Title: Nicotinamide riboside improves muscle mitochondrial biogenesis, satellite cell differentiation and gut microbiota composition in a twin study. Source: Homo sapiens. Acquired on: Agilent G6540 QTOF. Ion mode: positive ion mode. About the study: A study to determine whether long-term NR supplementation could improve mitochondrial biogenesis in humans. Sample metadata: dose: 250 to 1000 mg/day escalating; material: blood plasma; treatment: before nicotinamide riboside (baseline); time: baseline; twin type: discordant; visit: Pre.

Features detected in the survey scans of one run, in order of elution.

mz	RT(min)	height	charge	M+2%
279.160	11.78	5.6e2	-	-
133.083	11.78	5.1e2	-	-
272.258	11.78	4.8e2	-	-
74.096	11.78	4.4e2	-	-
64.926	11.78	3.8e2	-	-
172.955	11.79	5.1e2	-	-
408.333	11.79	4.9e2	-	-
227.208	11.79	4.3e2	-	-
213.142	11.80	8.1e2	-	-
155.118	11.80	7.4e2	-	-
200.166	11.80	6.8e2	-	-
256.176	11.80	6.6e2	-	-
306.278	11.80	5.7e2	-	-
267.173	11.80	4.7e2	-	-
134.096	11.81	7.6e2	-	-
410.349	11.81	6.1e2	-	-
208.169	11.81	5.7e2	-	-
251.156	11.81	5.7e2	-	-
300.201	11.81	5.3e2	-	-
382.320	11.81	4.8e2	-	-
227.174	11.82	1.7e3	-	-
107.070	11.82	6.0e2	-	-
126.110	11.82	5.2e2	-	-
156.138	11.82	5.1e2	-	-
484.341	11.82	4.0e2	-	-
157.133	11.83	9.1e2	-	-
141.102	11.83	5.7e2	-	-
365.342	11.84	6.2e2	-	-
528.434	11.84	5.7e2	-	-
123.055	11.84	5.1e2	-	-
392.288	11.84	4.8e2	-	-
135.054	11.84	4.6e2	-	-
223.988	11.85	5.9e2	-	-
336.272	11.85	4.3e2	-	-
703.537	11.85	3.9e2	-	-
291.253	11.85	3.9e2	-	-
406.199	11.85	3.7e2	-	-
199.132	11.86	1.0e3	-	-
454.372	11.86	6.6e2	-	-
138.102	11.86	6.3e2	-	-
